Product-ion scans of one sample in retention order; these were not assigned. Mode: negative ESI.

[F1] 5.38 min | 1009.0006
141.0189   90
223.0172   30
387.0264   90
469.0149   30
551.0191   30
598.9339   60
633.0304   60
680.9490   198
680.9783   177
681.9540   60
762.9569   999
763.9470   60
844.9595   618
845.9360   90
845.9728   60
879.0590   60
926.9583   474
927.9596   60

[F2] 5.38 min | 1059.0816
305.0151   79
387.0208   305
469.0331   325
551.0323   999
552.0256   59
566.9985   121
567.0219   109
633.0339   889
634.0419   59
648.9892   79
649.0142   162
715.0289   798
716.0250   79
730.9955   225
797.0256   361
813.0043   143
879.0214   99
894.9949   79

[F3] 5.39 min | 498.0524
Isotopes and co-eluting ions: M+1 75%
59.0144   87
88.0379   131
89.0255   131
109.0010   44
141.0154   436
142.0184   44
170.0449   999
171.0248   175
223.0148   44
252.0484   44
334.1122   44
356.1199   44
408.1722   44

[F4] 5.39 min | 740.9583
141.0138   66
170.0431   88
328.9824   452
329.9822   88
330.9835   291
410.9846   782
411.9880   408
412.9811   999
450.9636   88
492.9913   266
493.9933   110
494.9900   529
532.9684   208
532.9879   88
574.9824   66
576.9888   163
614.9956   88
658.9888   66

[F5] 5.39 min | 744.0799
59.0133   248
141.0221   775
170.0412   372
223.0211   497
252.0439   372
305.0197   834
330.9758   248
334.0454   999
335.0477   248
387.0205   620
410.9904   372
411.9737   248
411.9994   248
412.9925   620
413.0039   248
416.0536   680
498.0459   372
712.9520   372

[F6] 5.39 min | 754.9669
141.0188   389
223.0253   134
305.0148   249
328.9798   269
345.0126   55
387.0233   303
410.9790   999
411.9994   55
426.9551   55
427.0103   55
469.0327   158
492.9850   546
531.0466   55
551.0285   92
574.9891   109
590.9648   55
633.0227   73
633.0403   55

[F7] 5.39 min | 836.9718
141.0204   181
223.0211   188
305.0271   443
328.9747   142
387.0233   560
410.9846   999
469.0327   415
492.9881   525
530.0497   97
551.0318   204
574.9824   711
590.9546   97
590.9785   203
633.0192   152
656.9776   413
672.9492   142
715.0207   121
797.0407   97

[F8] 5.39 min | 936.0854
141.0154   330
387.0233   413
410.9989   248
444.0912   248
444.9799   413
469.0144   248
526.9809   330
551.0252   248
551.0483   248
608.0773   413
608.9820   555
630.9386   248
690.9693   999
712.9557   645
772.0769   248
773.0064   330
794.9713   413
876.9763   330

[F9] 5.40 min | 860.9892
59.0133   166
141.0138   500
223.0211   125
305.0197   208
387.0122   83
387.0288   83
410.9904   291
450.9696   166
492.9881   556
532.9814   705
533.9875   83
575.0059   300
598.9505   83
614.9781   999
637.0132   83
656.9812   166
696.9695   755
778.9874   226

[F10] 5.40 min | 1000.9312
141.0171   104
305.0197   92
387.0260   195
469.0296   113
492.9975   118
551.0318   165
574.9924   228
633.0298   199
656.9992   629
672.9529   211
715.0170   73
715.0283   123
738.9946   999
754.9818   366
820.9960   834
837.0005   475
903.0157   203
918.9746   159

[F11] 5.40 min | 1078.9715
141.0204   999
223.0169   402
223.0379   79
305.0197   538
387.0205   456
388.0273   79
469.0235   159
551.0252   119
633.0333   79
656.9884   119
690.9952   119
794.9753   159
854.9665   159
854.9993   198
876.9513   371
876.9929   119
936.9865   119
958.9723   413

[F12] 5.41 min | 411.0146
59.0133   177
141.0171   559
164.9784   62
246.9790   999

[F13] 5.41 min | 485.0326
59.0144   126
141.0188   999
223.0170   89
246.9768   49

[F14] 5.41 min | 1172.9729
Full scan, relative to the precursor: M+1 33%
141.0188   130
680.9484   21
762.9640   70
844.9547   149
926.9703   377
1008.9644   999
1009.9644   57
1090.9631   914
1091.9797   64
1172.9674   559

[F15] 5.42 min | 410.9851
59.0165   178
141.0188   527
164.9820   76
246.9835   999

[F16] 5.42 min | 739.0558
141.0171   53
246.9768   81
328.9799   336
410.9847   999
411.9852   38
492.9882   259
493.9933   23
574.9891   149
656.9993   20

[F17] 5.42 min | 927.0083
59.0133   26
141.0188   175
223.0128   26
305.0247   40
328.9824   26
410.9790   98
434.9475   40
469.0327   40
516.9459   96
574.9958   40
598.9506   272
680.9557   737
681.9461   66
762.9562   999
763.9424   53
763.9734   66
844.9588   698
845.9802   53

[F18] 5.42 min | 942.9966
141.0171   658
305.0222   280
387.0205   280
410.9790   168
532.9783   168
574.9891   224
614.9782   496
656.9885   224
680.9227   309
680.9448   384
696.9882   978
739.0061   168
762.9718   370
778.9757   999
801.0167   168
844.9302   280
860.9426   168
860.9880   224

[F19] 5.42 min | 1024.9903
141.0138   221
223.0191   221
305.0247   294
387.0288   294
614.9782   393
680.9374   221
696.9659   712
738.9870   221
762.9524   368
762.9756   294
778.9796   999
844.9629   294
844.9915   221
861.0168   764
902.9947   221
926.9532   221
942.9488   294
942.9789   424

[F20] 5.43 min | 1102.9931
141.0188   999
223.0191   315
305.0173   315
305.0271   631
387.0178   315
551.0286   473
692.9913   631
774.9924   939
775.0159   473
857.0221   631
878.9457   473
878.9915   473
939.0178   473
960.9881   631
980.9360   631
1020.9749   631
1042.9572   631
1042.9753   789

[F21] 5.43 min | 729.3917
141.0203   143
154.9929   71
223.0189   71
236.9989   286
237.0292   71
246.9810   71
305.0195   143
319.0047   357
320.0144   71
328.9719   143
368.9747   71
401.0044   214
402.0039   71
410.9872   71
655.2927   143
685.3439   143
685.3623   214
729.3843   999

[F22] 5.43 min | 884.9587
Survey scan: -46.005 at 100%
141.0187   666
318.9972   333
556.9149   333
638.9363   999
661.0315   333
720.9162   666
720.9464   999
720.9728   999
721.9579   333
729.3654   666
729.3958   333
802.9061   666
802.9419   666
884.9456   333

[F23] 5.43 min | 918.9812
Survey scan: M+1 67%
141.0187   137
328.9821   137
387.0202   91
410.9843   498
469.0201   137
492.9690   319
574.9920   832
590.9541   137
633.0399   137
656.9951   999
657.9931   137
672.9597   296
738.9940   575
754.9504   227
754.9774   605
820.9954   137
821.0235   137
836.9674   183

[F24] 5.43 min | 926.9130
141.0187   148
410.9872   58
434.9354   39
516.9454   78
516.9710   58
574.9852   39
575.0021   39
598.9501   289
599.9581   39
599.9718   39
656.9915   58
680.9551   701
681.9528   58
738.9749   39
762.9633   999
763.9611   58
844.9580   600
845.9509   97

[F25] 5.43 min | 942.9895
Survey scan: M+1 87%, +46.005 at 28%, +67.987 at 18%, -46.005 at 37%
141.0203   692
223.0251   253
305.0244   505
305.0391   253
387.0285   379
410.9901   505
532.9843   379
574.9886   379
598.9501   379
614.9847   505
656.9771   379
656.9987   379
680.9515   505
696.9875   999
762.9401   881
778.9789   960
844.9539   505
860.9542   379

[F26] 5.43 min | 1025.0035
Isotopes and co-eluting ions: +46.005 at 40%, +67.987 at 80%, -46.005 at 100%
141.0137   471
305.0219   471
305.0342   314
387.0257   314
614.9742   471
680.9515   314
680.9844   314
696.9690   471
697.0172   471
738.9711   314
762.9167   471
762.9672   629
778.9711   999
844.9744   629
860.9460   471
860.9831   782
942.9350   471
942.9695   625

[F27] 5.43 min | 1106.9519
141.0137   542
387.0202   542
469.0232   362
696.9764   362
697.0098   542
778.9985   542
844.9539   542
860.9501   542
860.9872   542
926.9523   999
942.9221   900
942.9565   719
943.0213   723
984.9836   542
1008.9501   904
1024.9198   542
1024.9783   542
1106.9579   542

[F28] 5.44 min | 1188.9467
141.0220   223
305.0170   335
387.0091   223
387.0257   335
551.0413   223
633.0611   223
715.0276   223
844.9580   446
860.9171   223
926.9738   999
942.9263   446
1008.9277   335
1008.9813   680
1024.9333   627
1090.9529   829
1091.0085   446
1106.9346   909
1106.9719   558

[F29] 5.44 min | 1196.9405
141.0120   119
141.0220   119
305.0195   119
306.0265   119
387.0146   119
469.0293   119
551.0248   119
633.0258   60
868.8926   119
868.9340   119
950.8735   119
950.9429   298
1032.9200   610
1032.9788   119
1114.9291   985
1114.9807   420
1136.9521   119
1196.9377   999

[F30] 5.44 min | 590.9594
59.0122   75
59.0187   25
141.0187   999
154.9929   50
181.0102   50
223.0189   614
246.9855   248
263.0087   287
284.0525   50
285.0551   75
305.0244   203
328.9846   548
329.9896   50
345.0098   257
345.0646   50
367.0501   50
387.0229   50
410.9872   75

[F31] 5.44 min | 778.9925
59.0154   117
141.0153   408
223.0147   117
246.9788   117
305.0219   59
328.9872   176
368.9585   117
368.9747   293
410.9901   552
450.9752   292
492.9846   176
532.9907   999
574.9550   117
574.9954   117
598.9363   117
614.9882   545
680.9405   117
696.9802   117

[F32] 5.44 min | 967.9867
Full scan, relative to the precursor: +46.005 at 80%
141.0187   999
223.0084   78
304.9998   78
410.9758   78
476.0484   78
551.0215   78
598.9535   313
640.0450   78
659.9662   78
720.9162   78
721.9352   78
762.9633   78
803.9337   78
803.9814   78
885.9407   157
885.9741   157

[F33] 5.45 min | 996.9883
59.0122   80
141.0170   999
223.0231   241
305.0170   321
387.0063   161
387.0285   161
551.0380   80
598.9432   80
608.9608   161
614.9882   80
680.9478   161
680.9698   80
712.9439   161
712.9664   241
794.9628   321
794.9905   161
854.9781   161
876.9465   161

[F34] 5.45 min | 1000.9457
141.0153   110
410.9786   74
492.9846   147
574.9819   292
575.9931   74
657.0023   355
657.9895   110
672.9414   74
672.9669   220
672.9961   74
738.9940   999
754.9774   346
820.9833   654
836.9186   109
836.9674   259
902.9727   183
903.0065   201
918.9697   224

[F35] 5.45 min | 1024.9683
141.0137   400
305.0146   400
387.0202   599
532.9713   400
656.9627   599
680.9515   400
696.9764   599
696.9987   599
762.9556   999
778.9201   599
778.9828   994
844.9458   999
860.9213   994
860.9872   795
926.9609   599
927.0037   799
942.9738   599
943.0040   999

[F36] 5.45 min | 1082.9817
141.0153   100
387.0146   100
387.0395   100
551.0248   150
574.9684   100
574.9886   100
633.0222   100
656.9843   200
738.9940   642
754.9465   200
754.9619   150
754.9967   150
820.9954   999
836.9796   531
902.9980   620
918.9697   337
985.0233   279
1000.9722   150

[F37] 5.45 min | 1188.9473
141.0137   264
305.0219   264
469.0171   132
551.0182   132
656.9699   132
738.9940   264
821.0034   264
926.9438   396
942.9350   264
942.9868   264
1008.9634   807
1024.9288   688
1024.9692   396
1090.9436   657
1090.9993   396
1106.8597   264
1106.9392   999
1188.9493   657

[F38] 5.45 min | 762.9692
59.0132   70
99.0030   35
141.0169   999
223.0209   35
352.9446   35
434.9411   377
435.9468   35
516.9612   367
517.9457   70
517.9617   35
598.8638   35
598.9567   738
603.0801   35
680.9438   176

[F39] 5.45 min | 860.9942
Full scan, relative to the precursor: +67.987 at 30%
59.0197   100
141.0186   201
328.9743   100
328.9896   100
410.9813   324
411.0070   100
450.9660   100
492.9782   201
532.9743   704
574.9850   201
575.0052   100
598.9532   201
614.9774   999
615.0088   149
656.9840   306
680.9622   151
696.9910   588
697.0170   521

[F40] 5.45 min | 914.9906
59.0154   120
141.0153   999
223.0188   179
305.0243   239
368.9718   60
387.0089   60
387.0366   120
410.9870   120
493.0094   60
516.9420   60
526.9706   60
532.9678   179
532.9938   120
574.9783   60
608.9674   120
614.9809   60
690.9869   120
794.9822   120

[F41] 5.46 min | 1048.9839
141.0169   393
223.0041   67
223.0209   134
305.0095   67
387.0228   134
638.9396   67
720.9574   134
762.9669   134
802.9257   268
802.9535   201
802.9774   134
844.9086   134
844.9536   134
884.9326   335
884.9661   335
926.9305   134
966.9593   999
967.0117   134

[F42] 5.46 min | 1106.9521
59.0154   146
141.0219   366
223.0146   146
469.0199   219
762.9591   292
762.9863   219
779.0021   219
844.9658   825
860.9374   439
860.9951   219
926.9733   999
942.9346   536
942.9950   292
1008.9318   550
1008.9496   498
1024.9329   623
1025.9813   219
1106.9387   292

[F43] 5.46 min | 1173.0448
59.0143   29
141.0136   61
223.0146   22
305.0218   36
387.0200   22
680.9329   29
680.9585   29
762.9630   79
844.9576   216
926.9648   522
927.9747   53
1008.9586   960
1009.9764   90
1090.9570   999
1091.9319   121
1092.0061   65

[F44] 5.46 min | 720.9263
141.0119   749
223.0167   250
246.9831   749
263.0132   250
305.0022   250
310.0931   250
328.9794   749
328.9922   999
345.0122   250
393.0529   250
393.0752   500
409.6805   250
410.9813   749
415.0591   500
474.9359   500
497.0548   749
516.9229   500
556.9312   500

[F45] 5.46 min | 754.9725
59.0122   26
141.0186   77
223.0062   26
246.9831   52
328.9769   334
329.9945   52
387.0255   52
410.9870   999
426.9517   52
427.0242   52
469.0260   52
492.9969   424
493.9770   52
508.9448   52
574.9547   52
574.9783   246
590.9607   77
590.9915   52

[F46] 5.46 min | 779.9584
59.0143   156
141.0186   999
223.0188   156
305.0120   156
305.0390   156
328.9769   156
368.9745   156
387.0200   156
410.9756   819
451.9961   156
492.9844   312
532.9743   234
574.9884   156
615.9779   156
680.9291   156
680.9512   156
762.9397   390
762.9630   156

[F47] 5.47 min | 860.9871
141.0153   178
305.0144   118
305.0341   118
410.9785   551
450.9660   178
492.9875   237
516.9420   118
532.9711   440
574.9884   237
598.9360   118
614.9321   176
614.9809   999
656.9948   118
680.9438   390
696.9910   642
762.9630   178
778.9511   178
778.9943   178

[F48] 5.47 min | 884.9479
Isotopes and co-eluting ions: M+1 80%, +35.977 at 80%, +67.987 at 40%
141.0103   389
223.0188   194
246.9699   194
387.0145   389
387.0311   194
392.0618   194
410.9813   194
532.9775   389
556.9179   194
579.0421   194
638.8935   389
638.9148   389
638.9396   777
680.9695   389
697.0021   389
720.9348   999
802.9177   583
802.9535   971

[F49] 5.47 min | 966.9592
141.0203   999
305.0120   155
450.9839   155
557.1036   155
579.0286   155
638.9467   310
680.9548   155
720.9348   619
720.9725   310
720.9875   310
721.0743   155
762.9630   155
786.8970   155
802.9097   464
802.9415   848
802.9933   155
884.9284   310
884.9744   310

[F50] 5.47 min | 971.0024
59.0111   333
141.0219   666
223.0251   333
396.9598   333
397.9739   333
463.0321   333
492.9813   333
560.9575   333
560.9941   666
574.9884   333
642.9773   666
657.0092   666
724.9659   666
725.0114   999
738.9899   666
806.9600   999
820.9789   666
889.0044   666

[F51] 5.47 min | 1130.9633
51.9733   219
141.0203   437
720.9385   219
786.9207   219
802.9376   219
802.9694   437
884.9451   812
950.9338   437
966.9069   437
966.9374   755
966.9811   635
1032.9197   328
1048.8770   437
1048.9043   926
1048.9362   999
1048.9725   588
1130.9519   437
1130.9756   546

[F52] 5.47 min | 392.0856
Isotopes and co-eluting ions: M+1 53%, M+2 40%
59.0112   81
141.0255   162
146.0436   81
146.0827   999
228.1006   162

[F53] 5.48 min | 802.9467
59.0155   666
141.0155   666
223.0128   333
286.9636   333
328.9697   666
368.9589   333
368.9778   333
388.0136   333
392.0874   333
410.9876   999
415.0397   333
474.0704   333
474.0857   333
474.9366   666
497.0242   666
497.0587   666
579.0564   999
638.9299   666

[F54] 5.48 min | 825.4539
141.0121   30
416.0365   30
497.0430   30
825.4470   999

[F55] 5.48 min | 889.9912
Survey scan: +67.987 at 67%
59.0166   250
141.0088   250
141.0155   500
223.0212   250
305.0149   500
305.0345   500
328.9850   250
396.9576   250
410.9876   250
560.9716   250
561.9871   250
574.9959   250
642.9639   250
643.9655   500
643.9797   250
644.0012   250
820.9841   500
825.4349   999

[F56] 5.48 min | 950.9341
59.0133   131
141.0155   393
305.0149   131
469.0114   131
540.9066   131
622.9102   131
646.8998   131
704.8636   131
704.9084   393
704.9420   131
784.4090   131
786.8508   131
786.9099   653
786.9493   653
825.4389   262
868.8852   390
868.9349   999
950.9308   262

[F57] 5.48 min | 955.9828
59.0133   218
141.0138   999
223.0149   327
305.0124   218
387.0206   218
387.0344   109
551.0121   109
628.0162   109
708.9919   109

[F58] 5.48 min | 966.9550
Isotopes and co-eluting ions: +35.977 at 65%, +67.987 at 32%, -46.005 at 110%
141.0205   803
223.0149   216
598.9644   216
638.9406   433
661.0574   216
720.9131   216
720.9358   999
720.9584   324
743.0607   324
762.9485   216
786.8902   216
786.9296   216
802.9188   690
802.9865   433
868.9017   324
884.9004   324
884.9380   700
884.9882   324

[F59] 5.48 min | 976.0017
59.0133   189
141.0188   978
142.0201   63
223.0128   63
305.0222   189
387.0288   999
469.0206   576
485.0028   126
551.0253   663
566.9914   126
633.0334   675
633.0723   126
648.9994   126
715.0397   753
715.0697   126
730.0189   126
730.9950   126
797.0330   189

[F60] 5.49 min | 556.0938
141.0155   352
146.0419   117
146.0793   234
228.0900   999
229.0162   117
246.9791   352
286.9659   117
310.0861   352
328.9952   234
329.9822   117
333.0472   234
368.9750   234
393.0757   117
410.9762   117
415.0425   117
536.0092   117

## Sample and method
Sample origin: Homo sapiens
Instrument: ABI Sciex 6600 TripleTOF
Genotype: wild type
Material: Cultured cells
Strain: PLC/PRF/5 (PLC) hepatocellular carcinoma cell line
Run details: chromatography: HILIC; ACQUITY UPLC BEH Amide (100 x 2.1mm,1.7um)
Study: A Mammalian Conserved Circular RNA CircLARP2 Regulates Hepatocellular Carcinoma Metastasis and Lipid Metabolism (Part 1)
